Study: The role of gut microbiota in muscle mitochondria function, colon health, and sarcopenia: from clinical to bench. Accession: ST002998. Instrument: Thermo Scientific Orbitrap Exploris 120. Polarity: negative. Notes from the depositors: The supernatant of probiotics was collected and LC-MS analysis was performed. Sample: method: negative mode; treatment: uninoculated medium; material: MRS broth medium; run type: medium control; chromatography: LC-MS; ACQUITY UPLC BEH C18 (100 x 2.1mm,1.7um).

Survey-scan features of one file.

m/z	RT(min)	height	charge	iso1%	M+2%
297.2	0.33	3.8e6	1	16	-
909.6	0.33	2.4e6	1	43	19
199.2	0.33	2.1e6	-	-	-
184.1	0.33	2.1e6	-	-	-
953.6	0.33	2.0e6	1	55	17
997.6	0.33	1.9e6	1	64	22
147.0	0.34	3.8e6	-	-	-
225.1	0.36	9.0e6	1	13	-
260.1	0.37	3.4e6	1	11	-
195.0	0.41	3.4e6	-	-	-
281.2	0.42	1.4e8	1	20	10
413.3	0.42	2.3e7	1	26	13
279.2	0.42	1.0e7	1	24	-
124.0	0.42	5.7e6	-	-	-
165.0	0.42	2.4e6	-	-	-
267.2	0.42	2.3e6	-	-	-
463.3	0.42	2.3e6	1	36	-
255.2	0.43	2.7e7	1	17	-
181.1	0.43	1.9e7	1	11	-
253.2	0.43	1.2e7	1	16	-
387.3	0.43	1.0e7	-	-	-
151.0	0.43	6.0e6	-	-	-
189.0	0.43	5.2e6	-	-	-
385.3	0.43	3.7e6	-	-	-
411.3	0.43	3.6e6	-	-	-
269.2	0.43	1.9e6	1	23	-
191.1	0.45	1.7e7	1	8	-
242.1	0.45	1.3e7	1	13	-
199.2	0.45	9.6e6	-	-	-
108.0	0.45	7.6e6	-	-	-
297.2	0.45	6.3e6	1	21	-
156.0	0.45	5.5e6	-	-	-
198.1	0.45	4.5e6	-	-	-
359.2	0.45	3.6e6	-	-	-
276.1	0.45	3.1e6	-	-	-
429.3	0.45	2.5e6	-	-	-
83.0	0.45	2.2e6	-	-	-
150.1	0.45	2.2e6	-	-	-
262.1	0.45	2.1e6	-	-	-
228.1	0.46	1.8e7	1	13	21
184.1	0.46	7.2e6	-	-	-
171.1	0.46	4.2e6	-	-	-
136.0	0.46	3.5e6	-	-	-
215.1	0.46	3.1e6	-	-	-
94.0	0.46	2.4e6	-	-	-
225.1	0.47	3.5e7	1	12	23
157.1	0.47	2.9e7	-	-	-
293.2	0.47	2.3e7	1	20	9
268.1	0.47	1.6e7	-	-	-
95.0	0.47	3.6e6	-	-	-
285.1	0.47	3.3e6	-	-	-
197.1	0.47	3.3e6	-	-	-
236.1	0.47	2.1e6	-	-	-
309.1	0.47	2.0e6	1	22	29
259.1	0.48	1.4e8	1	15	2
241.1	0.48	5.5e6	-	-	-
519.2	0.48	4.9e6	-	-	-
217.1	0.48	4.7e6	1	15	-
275.1	0.48	4.6e6	-	-	-
214.1	0.48	4.5e6	-	-	-
257.1	0.48	4.3e6	-	-	-
233.0	0.48	3.9e6	-	-	-
319.1	0.48	2.1e6	1	23	-
170.1	0.48	1.9e6	-	-	-
175.0	0.49	4.9e6	-	-	-
267.1	0.49	4.7e6	-	-	-
123.0	0.49	2.5e6	-	-	-
345.1	0.49	2.5e6	1	16	7
138.1	0.49	2.1e6	-	-	-
164.0	0.49	2.0e6	-	-	-
127.0	0.50	6.8e6	-	-	-
80.9	0.50	4.5e6	-	-	-
78.9	0.50	4.2e6	-	-	-
143.1	0.50	3.2e6	-	-	-
158.2	0.50	2.8e6	-	-	-
213.1	0.50	2.2e6	-	-	-
115.0	0.51	4.3e6	-	-	-
194.0	0.51	2.5e6	-	-	-
209.1	0.52	4.8e6	-	-	-
234.1	0.53	1.3e7	1	14	-
190.1	0.53	8.0e6	-	-	-
124.0	0.54	4.6e7	1	13	-
153.1	0.54	4.8e6	-	-	-
242.1	0.54	3.0e6	-	-	-
73.0	0.54	2.7e6	-	-	-
313.2	0.54	2.4e6	-	-	-
286.1	0.56	3.1e6	-	-	-
169.1	0.57	1.8e7	-	-	-
83.0	0.57	1.4e7	1	4	-
199.1	0.57	9.7e6	-	-	-
163.0	0.57	3.0e6	-	-	-
362.1	0.57	2.7e6	1	17	-
221.1	0.57	2.0e6	-	-	-
200.1	0.58	2.9e7	1	11	10
195.0	0.58	1.8e7	1	7	7
156.1	0.58	1.3e7	-	-	-
224.1	0.58	6.9e6	-	-	-
269.1	0.58	5.7e6	-	-	-
203.1	0.58	4.7e6	-	-	-
183.1	0.58	2.3e6	-	-	-
357.1	0.58	2.1e6	-	-	-
150.1	0.58	2.0e6	-	-	-
299.0	0.59	1.8e7	1	3	-
232.0	0.59	6.6e6	-	-	-
147.0	0.59	3.9e6	-	-	-
233.1	0.59	3.4e6	-	-	-
207.1	0.59	2.9e6	-	-	-
300.0	0.59	2.5e6	-	-	-
161.0	0.60	2.3e7	-	-	-
325.1	0.60	2.3e6	1	18	13
101.0	0.61	3.8e7	1	5	1
238.1	0.61	2.7e7	1	12	-
230.1	0.61	1.5e7	-	-	-
283.1	0.61	1.2e7	1	12	-
89.0	0.61	1.1e7	1	3	-
71.0	0.61	1.0e7	1	4	-
119.0	0.61	6.8e6	1	6	-
179.1	0.61	2.0e6	-	-	-
299.2	0.62	4.0e6	1	13	-
315.3	0.62	3.0e6	1	7	-
111.0	0.63	1.0e8	1	5	-
186.1	0.63	1.4e7	1	10	3
129.0	0.63	1.4e7	-	-	-
142.1	0.63	6.7e6	-	-	-
245.0	0.63	3.3e6	-	-	-
358.2	0.63	3.1e6	1	21	-
85.0	0.64	5.1e6	-	-	-
115.1	0.64	4.8e6	-	-	-
275.1	0.64	4.5e6	1	14	-
272.1	0.65	3.1e6	-	-	-
155.1	0.65	2.0e6	-	-	-
185.1	0.65	1.9e6	-	-	-
226.1	0.67	3.6e7	1	11	-
601.3	0.67	4.4e6	1	28	8
428.2	0.67	1.9e6	1	21	-
241.1	0.68	5.0e7	1	10	2
219.1	0.68	1.2e7	1	13	-
183.1	0.68	1.1e7	-	-	-
165.1	0.68	9.7e6	-	-	-
260.1	0.68	8.9e6	1	14	-
301.1	0.68	7.1e6	1	12	-
153.1	0.68	5.7e6	-	-	-
125.0	0.68	3.1e6	-	-	-
247.0	0.68	2.0e6	-	-	-
645.3	0.69	5.9e6	1	35	-
561.3	0.69	2.1e6	1	31	-
263.1	0.70	2.1e6	-	-	-
235.1	0.71	1.9e7	1	11	-
141.0	0.71	2.5e6	-	-	-
605.3	0.71	2.3e6	1	28	-
295.1	0.72	4.6e7	1	13	2
689.4	0.72	5.2e6	1	33	9
278.1	0.72	2.5e6	-	-	-
240.1	0.73	5.8e6	-	-	-
168.1	0.73	4.7e6	-	-	-
184.1	0.74	1.6e7	-	-	-
649.4	0.75	2.0e6	1	33	8
162.1	0.78	5.7e6	-	-	-
233.1	0.79	2.9e7	-	-	-
227.1	0.79	1.3e7	1	10	-
121.0	0.79	6.5e6	-	-	-
733.4	0.79	4.1e6	1	39	-
131.1	0.80	1.4e7	1	7	4
272.1	0.80	1.3e7	1	16	-
212.1	0.80	7.9e6	-	-	-
216.1	0.80	5.3e6	-	-	-
182.1	0.80	5.1e6	-	-	-
215.1	0.80	3.1e6	-	-	-
101.1	0.81	1.8e7	1	5	-
234.1	0.81	8.7e6	-	-	-
161.1	0.81	6.2e6	-	-	-
191.0	0.81	3.7e6	-	-	-
143.0	0.81	2.4e6	1	7	-
214.1	0.81	1.9e6	-	-	-
113.0	0.82	1.4e7	-	-	-
777.4	0.82	3.8e6	1	37	8
238.1	0.82	3.0e6	1	21	-
75.0	0.82	2.6e6	-	-	-
271.1	0.82	2.4e6	-	-	-
693.4	0.82	1.9e6	1	37	-
241.1	0.83	1.1e7	-	-	-
299.1	0.86	5.8e6	1	16	-
201.0	0.86	2.0e6	-	-	-
91.1	0.89	7.1e6	1	7	-
313.1	0.89	3.1e6	1	16	-
224.1	0.89	1.9e6	-	-	-
274.1	0.90	1.0e7	1	15	-
135.0	0.90	3.9e6	-	-	-
250.1	0.90	2.1e6	1	17	-
210.1	0.91	2.5e7	1	9	-
243.1	0.91	6.5e6	-	-	-
169.1	0.91	4.1e6	1	8	-
242.0	0.91	2.9e6	-	-	-
821.4	0.91	2.3e6	1	36	11
242.2	0.92	5.7e6	-	-	-
95.0	0.93	6.2e7	1	1	5
226.1	0.93	3.1e6	-	-	-
87.0	0.94	2.4e7	-	-	-
219.1	0.95	4.2e6	-	-	-
168.1	0.97	3.8e6	-	-	-
202.1	0.99	3.5e6	-	-	-
140.0	0.99	2.1e6	-	-	-
204.1	1.01	6.9e6	1	8	-
158.0	1.01	6.2e6	-	-	-
114.1	1.01	3.3e6	-	-	-
173.1	1.01	2.2e6	-	-	-
197.0	1.01	2.2e6	-	-	-
233.1	1.02	7.9e7	1	12	-
127.1	1.02	3.1e6	-	-	-
255.1	1.02	2.2e6	-	-	-
165.1	1.03	1.9e6	-	-	-
249.1	1.04	1.1e7	-	-	-
166.1	1.05	7.3e6	-	-	-
149.0	1.05	1.9e6	-	-	-
117.1	1.07	2.5e7	1	6	-
200.1	1.07	7.7e6	-	-	-
283.1	1.07	2.5e6	-	-	-
170.0	1.11	9.3e6	1	7	-
126.0	1.11	6.7e6	-	-	-
256.1	1.11	2.5e6	-	-	-
161.0	1.12	9.4e6	-	-	-
210.1	1.13	5.8e6	1	10	-
325.1	1.15	3.8e6	-	-	-
161.0	1.17	1.9e7	1	7	-
147.0	1.18	9.0e7	1	6	-
317.0	1.18	1.1e7	1	12	-
330.1	1.18	2.0e6	-	-	-
105.0	1.20	1.1e7	1	3	1
177.0	1.22	5.8e6	1	8	-
229.0	1.22	2.1e6	-	-	-
134.0	1.28	1.6e7	1	5	-
391.1	1.28	7.4e6	1	18	6
170.0	1.30	3.4e6	-	-	-
487.1	1.30	2.3e6	1	25	-
243.1	1.31	8.2e7	1	10	1
111.0	1.31	5.3e6	-	-	-
312.1	1.31	4.6e6	1	13	-
200.1	1.31	2.3e6	-	-	-
279.0	1.32	4.6e8	1	10	-
281.0	1.32	1.5e8	1	10	1
235.0	1.37	3.4e6	-	-	-
92.9	1.38	2.0e6	-	-	-
213.0	1.41	7.0e6	-	-	-
238.0	1.41	6.2e6	-	-	-
215.0	1.41	2.4e6	-	-	-
299.1	1.41	2.0e6	-	-	-
185.0	1.42	3.0e7	1	9	1
166.0	1.42	2.3e7	1	4	5
236.1	1.42	4.7e6	-	-	-
287.1	1.42	2.9e6	-	-	-
197.0	1.42	2.8e6	-	-	-
171.0	1.42	2.7e6	-	-	-
194.0	1.42	2.1e6	-	-	-
240.0	1.42	2.0e6	-	-	-
152.0	1.43	1.7e7	1	3	6
302.1	1.45	2.8e8	1	10	-
304.1	1.45	9.0e7	1	11	-
161.0	1.45	1.6e7	1	9	5
249.1	1.45	1.4e7	1	10	-
112.1	1.45	1.3e7	-	-	-
135.0	1.46	6.4e7	1	5	-
309.1	1.46	2.2e7	1	11	-
402.1	1.46	1.4e7	1	15	-
147.0	1.46	6.8e6	-	-	-
414.1	1.46	6.7e6	1	16	-
87.0	1.46	5.5e6	-	-	-
293.1	1.46	4.3e6	-	-	-
188.1	1.46	4.2e6	-	-	-
329.1	1.46	3.4e6	1	11	-
378.1	1.46	2.7e6	1	21	-
351.1	1.46	2.5e6	1	14	-
326.1	1.48	1.3e8	1	13	2
266.1	1.48	8.4e7	1	9	1
134.0	1.48	5.9e7	-	-	-
533.2	1.48	1.9e7	1	26	6
365.1	1.48	2.3e6	-	-	-
356.1	1.49	1.9e6	-	-	-
277.2	1.50	6.7e6	-	-	-
459.2	1.51	2.4e7	1	20	4
285.1	1.51	9.7e6	1	13	-
257.1	1.51	5.6e6	1	12	-
370.1	1.51	4.6e6	1	14	-
103.0	1.51	3.5e6	-	-	-
552.2	1.51	2.5e6	1	13	-
270.1	1.51	2.0e6	-	-	-
192.1	1.53	6.9e7	1	12	-
494.1	1.53	5.4e6	1	21	5
544.3	1.53	3.5e6	1	40	-
263.1	1.54	2.0e6	-	-	-
182.0	1.54	1.9e6	-	-	-
227.0	1.55	1.5e7	1	8	4
277.2	1.56	9.4e6	1	17	-
241.1	1.57	5.6e6	-	-	-
201.1	1.57	2.5e6	-	-	-
75.0	1.58	4.4e6	-	-	-
117.0	1.58	2.1e6	-	-	-
202.1	1.59	3.1e6	-	-	-
287.1	1.59	2.7e6	-	-	-
206.1	1.60	2.2e7	1	12	-
169.1	1.61	1.3e7	1	8	-
143.0	1.61	2.1e6	-	-	-
199.1	1.63	3.8e6	-	-	-
196.1	1.64	6.2e6	-	-	-
133.1	1.65	6.8e7	-	-	-
283.1	1.65	3.5e6	1	16	-
251.1	1.65	2.1e6	-	-	-
342.2	1.67	2.9e6	1	17	-
257.1	1.70	3.1e6	-	-	-
154.0	1.70	2.0e6	-	-	-
233.1	1.71	2.0e7	1	12	-
164.1	1.71	2.1e6	1	7	-
243.2	1.74	2.1e7	1	13	1
144.0	1.75	4.1e6	-	-	-
100.0	1.75	3.4e6	-	-	-
129.0	1.76	8.4e6	-	-	-
140.0	1.76	4.1e6	-	-	-
250.1	1.76	2.0e6	-	-	-
263.1	1.77	1.4e7	1	14	-
290.1	1.77	4.8e6	1	14	-
158.1	1.78	3.7e7	1	9	-
187.1	1.78	2.1e6	-	-	-
182.0	1.80	1.0e7	-	-	-
259.1	1.80	7.0e6	1	11	6
338.1	1.80	3.4e6	1	15	-
423.2	1.80	2.0e6	1	31	-
101.0	1.81	5.7e6	1	5	-
183.1	1.84	1.3e7	-	-	-
215.0	1.84	2.8e6	-	-	-
141.0	1.84	2.1e6	-	-	-
131.0	1.84	2.0e6	-	-	-
281.1	1.84	1.9e6	-	-	-
98.0	1.85	1.1e7	-	-	-
179.1	1.85	5.5e6	-	-	-
299.1	1.85	3.1e6	1	16	-
278.1	1.85	2.3e6	1	10	-
231.1	1.86	4.6e6	1	14	-
71.0	1.86	3.7e6	-	-	-
359.1	1.86	2.2e6	1	17	-
172.1	1.88	2.0e7	1	8	-
357.1	1.88	7.1e6	1	13	-
249.1	1.88	5.9e6	1	12	-
459.1	1.88	4.5e6	1	18	-
177.0	1.89	4.1e7	-	-	-
226.1	1.89	2.0e7	1	10	-
105.0	1.89	2.1e6	-	-	-
365.1	1.90	2.2e6	-	-	-
377.1	1.91	7.1e6	1	7	3
89.0	1.92	6.1e7	1	3	1
355.1	1.92	6.5e6	1	13	-
178.0	1.92	2.9e6	-	-	-
170.1	1.93	1.7e7	1	7	-
184.1	1.96	3.4e6	1	10	-
229.2	1.97	7.4e7	1	12	1
429.2	1.97	2.8e6	1	19	-
207.1	1.98	6.6e6	1	9	-
354.2	2.03	5.3e6	1	19	-
115.0	2.09	4.2e6	-	-	-
151.0	2.10	2.9e7	1	6	-
144.1	2.10	8.6e6	1	7	3
226.1	2.10	2.1e6	-	-	-
158.1	2.11	3.5e6	-	-	-
267.1	2.13	2.5e7	1	10	1
293.2	2.13	2.6e6	1	28	-
535.2	2.13	2.4e6	1	24	-
259.1	2.13	2.1e6	-	-	-
215.1	2.17	1.6e7	1	10	-
275.1	2.17	1.1e7	1	14	-
89.0	2.19	1.4e8	1	3	1
187.0	2.19	1.0e7	1	15	1
92.0	2.19	2.9e6	-	-	-
186.0	2.19	2.7e6	-	-	-
340.2	2.20	4.2e6	1	18	-
122.0	2.21	4.4e6	1	6	-
402.1	2.22	1.0e7	1	16	1
193.1	2.22	5.5e6	1	9	-
229.1	2.24	3.0e6	1	12	-
332.1	2.24	2.3e6	1	19	-
330.2	2.26	3.5e6	1	14	-
489.3	2.26	2.1e6	1	30	6
241.1	2.27	6.0e7	1	13	1
279.1	2.27	2.1e6	1	16	-
161.0	2.27	2.1e6	1	9	-
483.2	2.28	1.5e7	1	24	5
184.1	2.28	1.9e6	-	-	-
155.0	2.28	1.9e6	-	-	-
265.1	2.29	2.5e6	1	15	-
314.1	2.29	2.3e6	1	16	-
150.0	2.29	2.1e6	-	-	-
227.1	2.30	6.0e6	1	11	-
298.1	2.30	3.6e6	1	15	-
147.0	2.31	7.5e6	1	6	-
105.0	2.31	6.1e6	1	4	-
259.1	2.31	2.1e6	1	10	-
87.0	2.31	2.0e6	-	-	-
103.0	2.33	3.3e6	1	5	-
245.1	2.33	2.8e6	1	12	-
201.1	2.36	1.1e7	1	9	-
326.2	2.36	2.9e6	1	16	-
235.1	2.36	1.9e6	1	12	-
231.1	2.38	1.6e7	1	11	-
